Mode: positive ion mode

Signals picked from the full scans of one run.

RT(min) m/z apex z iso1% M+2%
0.30 113.965 6.0e1 - - -
0.33 158.961 7.2e1 - - -
0.58 158.961 5.9e1 - - -
0.70 382.930 1.4e2 - - -
0.71 110.000 7.7e2 - - -
0.71 223.988 4.2e2 - - -
0.71 182.962 3.7e2 - - -
0.71 640.884 2.3e2 - - -
0.71 129.038 2.2e2 - - -
0.71 638.888 1.7e2 - - -
0.71 641.877 1.6e2 - - -
0.71 671.839 1.6e2 - - -
0.71 114.989 1.6e2 - - -
0.71 639.886 1.4e2 - - -
0.71 184.962 1.1e2 - - -
0.71 384.931 1.1e2 - - -
0.71 444.833 7.5e1 - - -
0.72 200.974 2.9e2 - - -
0.72 213.915 2.8e2 - - -
0.72 112.007 2.8e2 - - -
0.72 111.010 2.6e2 - - -
0.72 140.961 2.6e2 - - -
0.72 254.943 2.3e2 - - -
0.72 224.993 1.5e2 - - -
0.72 128.020 1.5e2 - - -
0.72 225.989 1.4e2 - - -
0.72 670.837 1.3e2 - - -
0.72 268.950 1.3e2 - - -
0.72 243.020 1.2e2 - - -
0.72 183.964 1.1e2 - - -
0.72 672.833 9.9e1 1 61 44
0.72 214.915 9.3e1 - - -
0.72 415.881 8.9e1 - - -
0.72 202.974 8.5e1 - - -
0.72 270.947 6.7e1 - - -
0.72 300.904 6.1e1 - - -
0.73 413.883 1.5e2 - - -
0.73 151.036 1.1e2 - - -
0.73 414.885 1.0e2 - - -
0.73 231.925 9.6e1 - - -
0.74 112.969 9.7e1 - - -
0.74 215.916 5.7e1 - - -
0.76 351.822 2.2e2 - - -
0.78 526.757 3.9e2 - - -
0.78 274.874 3.6e2 - - -
0.78 442.798 3.0e2 - - -
0.78 546.729 1.2e2 - - -
0.78 444.798 1.1e2 - - -
0.78 276.875 7.4e1 - - -
0.78 376.807 6.1e1 - - -
0.79 542.730 8.7e2 - - -
0.79 458.768 7.2e2 - - -
0.79 460.768 3.2e2 - - -
0.79 374.809 1.5e2 - - -
0.79 190.912 1.3e2 - - -
0.79 382.768 1.3e2 - - -
0.79 628.695 8.6e1 - - -
0.79 1054.462 8.2e1 - - -
0.79 290.844 2.6e3 - - -
0.79 206.879 1.6e3 - - -
0.79 122.922 1.1e3 - - -
0.79 292.847 9.0e2 - - -
0.79 208.885 5.0e2 - - -
0.79 716.615 2.3e2 - - -
0.79 548.694 2.1e2 - - -
0.79 124.924 2.0e2 - - -
0.79 718.608 1.7e2 - - -
0.79 634.648 1.6e2 - - -
0.80 291.855 1.3e2 - - -
0.82 208.973 4.5e2 - - -
0.82 112.896 4.3e2 - - -
0.82 175.118 1.3e2 - - -
0.83 185.033 3.1e2 - - -
0.83 171.016 1.6e2 - - -
0.83 204.871 1.3e2 - - -
0.83 105.113 9.9e1 - - -
0.83 296.068 9.6e1 - - -
0.84 174.894 1.8e2 - - -
0.85 130.048 4.0e2 1 10 -
0.85 258.111 1.5e2 - - -
0.85 186.018 1.5e2 - - -
0.85 310.826 1.2e2 - - -
0.85 305.138 9.4e1 - - -
0.85 134.049 5.7e1 - - -
0.86 147.076 2.5e2 - - -
0.86 215.019 1.7e2 - - -
0.87 219.027 2.0e2 - - -
0.87 102.056 1.1e2 - - -
0.89 455.114 1.1e3 1 17 13
0.90 138.053 3.5e2 - - -
0.92 263.014 5.5e2 - - -
0.92 490.179 2.0e2 - - -
0.92 325.115 1.7e2 1 36 -
0.92 247.046 9.5e1 - - -
0.93 382.081 7.5e2 - - -
0.93 335.064 3.9e2 - - -
0.93 343.126 1.7e2 - - -
0.93 544.135 1.1e2 - - -
0.93 503.208 8.5e1 - - -
0.93 289.090 7.5e1 - - -
0.93 161.093 7.4e1 - - -
0.94 348.068 7.8e2 - - -
0.94 365.105 4.3e2 1 19 -
0.94 127.038 1.7e2 - - -
0.94 484.119 1.6e2 - - -
0.94 145.050 1.2e2 - - -
0.94 738.155 1.1e2 - - -
0.94 123.056 1.1e2 - - -
0.94 706.179 8.4e1 - - -
0.94 219.099 6.2e1 - - -
0.94 136.063 5.7e1 - - -
0.95 383.080 6.2e2 1 18 -
0.95 490.175 1.7e2 - - -
0.95 643.172 8.7e1 - - -
0.96 859.122 8.0e1 1 43 -
0.97 118.086 1.6e2 - - -
0.99 517.009 1.3e2 - - -
1.11 242.991 1.0e2 - - -
1.29 263.019 7.9e1 - - -
1.30 118.087 1.6e2 - - -
1.31 349.078 9.7e1 - - -
1.32 348.067 7.8e2 - - -
1.32 484.121 1.0e2 - - -
1.32 364.067 7.6e1 - - -
1.32 146.094 6.6e1 - - -
1.33 277.033 7.0e1 - - -
1.42 150.057 1.4e2 1 9 -
1.43 133.033 9.2e1 - - -
1.50 169.013 1.6e2 1 8 -
1.52 111.010 5.7e1 - - -
1.53 393.983 2.6e2 - - -
1.53 438.982 1.5e2 - - -
1.53 440.985 6.4e1 - - -
1.54 437.974 2.1e2 - - -
1.54 129.018 2.0e2 - - -
1.54 139.003 1.8e2 - - -
1.54 230.989 6.1e1 - - -
1.61 337.091 8.1e1 - - -
1.76 123.043 3.5e2 - - -
1.77 165.052 3.4e2 - - -
1.78 322.085 2.7e2 2 32 -
1.78 643.177 1.3e2 - - -
1.78 330.064 9.5e1 - - -
1.79 643.167 1.0e2 - - -
1.79 130.050 5.9e1 1 12 -
1.82 113.034 8.3e1 - - -
1.86 147.045 7.4e1 - - -
1.87 182.077 5.9e2 - - -
1.87 165.052 4.2e2 - - -
1.87 307.080 2.9e2 2 28 -
1.87 613.160 2.3e2 - - -
1.87 136.075 2.2e2 - - -
1.87 408.002 1.0e2 - - -
1.87 484.121 1.0e2 - - -
1.87 183.085 8.7e1 - - -
1.87 289.973 7.8e1 - - -
1.87 166.060 5.8e1 - - -
1.87 269.163 5.7e1 - - -
1.88 101.023 1.5e2 - - -
1.95 348.071 2.1e2 - - -
1.95 132.098 3.9e2 - - -
1.97 136.061 3.3e2 1 11 -
1.97 269.109 3.1e2 - - -
2.04 284.103 7.6e1 - - -
2.05 152.058 1.1e2 - - -
2.05 133.108 7.5e1 - - -
2.11 334.162 7.6e1 - - -
2.18 261.148 7.6e1 - - -
2.18 158.962 5.9e1 - - -
2.20 141.960 7.7e1 - - -
2.26 203.140 6.8e1 - - -
2.30 538.134 7.8e1 - - -
2.31 538.128 6.4e1 - - -
2.37 158.962 6.9e1 - - -
2.49 113.963 5.8e1 - - -
2.55 120.074 6.8e2 - - -
2.55 121.085 1.3e2 - - -
2.63 158.963 6.9e1 - - -
2.70 220.117 3.9e2 - - -
2.72 219.134 1.9e2 - - -
2.84 203.142 9.2e1 - - -
2.85 219.051 1.2e2 - - -
2.85 158.965 6.7e1 - - -
2.88 113.965 6.3e1 - - -
2.93 474.174 4.0e2 1 25 -
3.02 158.962 7.8e1 - - -
3.04 298.100 7.4e1 - - -
3.09 231.169 6.1e1 - - -
3.12 229.155 5.8e1 1 21 -
3.14 448.196 4.8e2 1 26 -
3.20 205.097 3.2e2 - - -
3.20 189.074 1.3e2 - - -
3.26 561.241 2.8e2 1 25 -
3.30 359.235 8.9e1 - - -
3.33 261.146 5.7e1 - - -
3.35 231.171 1.7e2 - - -
3.37 141.962 6.5e1 - - -
3.44 141.960 8.0e1 - - -
3.52 611.158 8.7e1 - - -
3.55 113.965 6.4e1 - - -
3.56 279.142 6.0e1 - - -
3.57 438.193 1.1e2 - - -
3.61 581.143 4.6e3 1 31 -
3.61 1161.297 1.2e2 1 52 20
3.61 563.144 1.0e2 - - -
3.61 580.144 9.9e1 - - -
3.61 613.142 6.5e1 - - -
3.64 438.196 7.1e1 - - -
3.65 177.056 8.4e1 - - -
3.69 141.958 7.4e1 - - -
3.72 158.963 8.7e1 - - -
3.77 408.180 1.1e2 1 22 -
3.79 595.166 2.3e2 1 31 -
3.81 584.158 6.3e1 - - -
3.81 1161.301 6.7e1 - - -
3.82 580.151 9.5e1 - - -
3.86 408.182 1.6e2 - - -
3.86 581.145 4.3e3 1 31 -
3.86 245.186 1.4e2 - - -
3.86 580.143 9.7e1 - - -
3.86 634.066 8.3e1 - - -
3.87 422.158 6.2e1 - - -
3.89 565.148 4.3e3 - - -
3.89 566.158 1.4e3 1 22 -
3.92 1221.313 2.3e2 1 67 -
3.93 612.164 3.3e3 1 23 5
3.93 449.108 3.2e2 1 26 -
3.93 610.154 2.4e2 - - -
3.93 665.076 1.8e2 - - -
3.93 643.153 1.4e2 1 38 -
3.93 1274.233 1.2e2 1 81 -
3.93 609.144 1.0e2 - - -
3.98 291.173 6.6e1 - - -
4.00 595.166 3.1e2 1 24 -
4.00 581.155 1.4e2 - - -
4.01 141.959 6.7e1 - - -
4.03 652.810 1.0e2 2 65 -
4.07 565.151 3.2e3 1 28 7
4.07 547.145 7.5e1 - - -
4.08 727.207 1.0e2 - - -
4.08 730.050 1.7e2 - - -
4.09 611.169 1.2e2 1 38 8
4.09 437.992 1.2e2 - - -
4.09 341.077 1.1e2 - - -
4.12 449.098 2.7e3 - - -
4.12 450.111 7.5e2 1 24 -
4.13 448.105 1.2e2 - - -
4.14 141.961 7.1e1 - - -
4.16 565.144 5.0e3 - - -
4.16 566.156 1.7e3 1 23 -
4.16 547.145 1.6e2 - - -
4.17 618.059 7.2e1 - - -
4.21 113.965 6.0e1 - - -
4.24 141.958 7.5e1 - - -
4.25 236.181 3.8e2 - - -
4.29 596.170 4.0e3 1 22 5
4.29 433.112 4.9e2 1 22 -
4.29 648.079 2.3e2 - - -
4.29 649.083 1.9e2 1 30 -
4.29 1242.238 1.6e2 1 105 -
4.29 617.148 7.5e1 - - -
4.29 595.742 6.9e1 - - -
4.29 1245.263 6.3e1 - - -
4.30 597.882 6.2e1 - - -
4.30 650.080 6.1e1 - - -
4.30 599.172 5.7e1 - - -
4.34 480.222 5.7e2 1 32 -
4.36 141.960 7.5e1 - - -
4.39 757.195 6.2e3 1 32 8
4.39 565.154 2.5e2 1 28 -
4.39 179.071 6.9e1 - - -
4.40 811.121 7.0e1 - - -
4.41 787.209 3.4e3 1 36 11
4.41 482.238 2.8e2 - - -
4.42 626.180 3.4e3 1 24 6
4.42 463.123 2.0e2 - - -
4.42 1302.258 8.2e1 1 95 -
4.42 681.120 8.1e1 - - -
4.42 819.198 6.1e1 - - -
4.43 678.090 1.8e2 - - -
4.43 679.091 1.3e2 1 43 -
4.47 480.222 5.1e2 1 29 -
4.50 482.240 1.9e2 - - -
4.51 771.222 6.9e1 - - -
4.52 801.218 6.4e1 - - -
4.52 683.145 6.0e2 1 32 9
4.53 596.178 8.9e1 - - -
4.54 279.172 9.5e1 - - -
4.54 715.139 6.0e1 - - -
4.56 433.111 7.5e2 1 23 -
4.62 347.170 6.4e1 - - -
4.64 520.198 8.5e1 - - -
4.65 339.073 2.0e2 - - -
4.65 311.129 1.6e2 - - -
4.65 341.140 1.3e2 - - -
4.65 323.130 1.1e2 - - -
4.66 503.190 4.7e2 1 32 8
4.66 757.197 3.5e2 1 43 -
4.66 593.149 7.1e1 - - -
4.68 787.212 9.2e1 1 37 -
4.68 147.043 2.3e2 - - -
4.72 463.121 8.4e2 1 25 -
4.74 449.108 3.5e2 1 23 -
4.75 339.077 1.1e2 - - -
4.79 321.062 8.0e1 - - -
4.83 758.359 5.7e1 - - -
4.85 801.220 6.5e3 1 37 10
4.85 147.044 9.6e1 1 9 -
4.86 741.200 5.2e3 1 33 -
4.86 494.142 9.8e1 - - -
4.87 331.080 3.4e2 1 20 -
4.88 772.215 3.7e3 1 25 6
4.88 824.123 9.2e1 - - -
4.91 655.188 3.3e2 1 36 -
4.91 347.082 9.9e1 1 18 -
4.97 182.191 6.2e1 - - -
5.03 639.190 1.0e3 1 32 9
5.07 609.183 1.0e2 - - -
5.08 130.967 6.2e1 - - -
5.09 347.078 6.3e1 - - -
5.10 577.154 3.4e2 - - -
5.12 625.176 2.8e2 - - -
5.12 741.204 6.4e2 1 38 10
5.17 771.212 4.6e2 1 39 14
5.23 353.089 2.4e2 - - -
5.26 859.189 4.3e2 1 40 12
5.29 493.119 4.0e3 - - -
5.29 494.131 1.3e3 - - -
5.29 985.260 9.4e2 1 50 18
5.29 495.141 3.2e2 - - -
5.29 492.127 9.3e1 - - -
5.29 588.075 8.0e1 1 53 33
5.30 1038.170 1.1e2 1 69 32
5.30 331.080 8.5e1 - - -
5.31 829.180 8.6e1 1 38 -
5.32 214.180 8.0e1 - - -
5.33 463.122 3.1e2 - - -
5.44 141.960 8.6e1 - - -
5.47 659.200 8.5e1 - - -
5.51 831.235 2.3e2 1 48 -
5.51 493.133 3.5e2 1 26 7
5.54 689.207 4.3e2 1 40 -
5.54 128.952 5.7e1 - - -
5.64 659.198 1.7e2 1 29 11
5.65 719.212 7.7e1 - - -
5.67 801.224 2.6e2 1 37 13
5.72 689.207 6.1e2 1 34 -
5.78 411.038 4.7e2 1 20 8
6.01 128.953 5.6e1 - - -
6.02 130.968 6.4e1 - - -
6.13 689.209 5.7e1 - - -
6.21 128.954 6.0e1 - - -
6.32 141.958 8.1e1 - - -
6.53 141.960 9.4e1 - - -
6.69 141.958 9.8e1 - - -
6.94 141.959 1.0e2 - - -
7.04 128.952 6.8e1 - - -
7.06 331.080 3.0e2 1 20 -
7.11 527.154 1.5e2 1 32 -
7.13 713.381 1.1e2 - - -
7.14 275.197 6.0e2 - - -
7.14 293.211 3.9e2 1 21 -
7.14 710.368 3.4e2 1 65 25
7.14 351.215 2.2e2 - - -
7.14 364.134 2.2e2 - - -
7.14 383.155 8.7e1 - - -
7.15 195.139 1.5e2 1 17 -
7.15 276.206 1.4e2 - - -
7.15 266.062 9.3e1 - - -
7.15 383.151 8.9e1 - - -
7.15 385.156 7.6e1 - - -
7.15 149.133 6.7e1 - - -
7.25 141.958 1.1e2 - - -
7.27 128.952 6.1e1 - - -
7.28 527.159 9.0e1 - - -
7.44 141.959 1.1e2 - - -
7.44 130.968 7.2e1 - - -
7.55 714.402 2.5e2 - - -
7.56 295.227 3.1e2 - - -
7.56 277.217 2.1e2 1 19 -
7.56 715.409 2.0e2 1 27 44
7.56 195.138 1.9e2 - - -
7.56 353.230 1.7e2 - - -
7.56 385.168 9.8e1 - - -
7.56 266.061 9.1e1 - - -
7.56 366.150 9.0e1 1 37 -
7.56 149.132 7.7e1 - - -
7.56 296.235 6.8e1 1 16 -
7.57 307.089 1.1e2 1 23 -
7.57 149.135 7.5e1 1 16 -
7.58 387.174 6.0e1 - - -
7.64 598.315 1.4e2 1 53 -
7.66 161.132 2.0e2 1 19 -
7.66 197.154 8.5e1 - - -
7.67 179.142 2.7e2 - - -
7.67 482.233 1.2e2 - - -
7.68 269.088 8.8e1 - - -
7.68 483.237 6.2e1 - - -
7.69 238.066 9.6e1 - - -
7.69 279.093 9.3e1 - - -
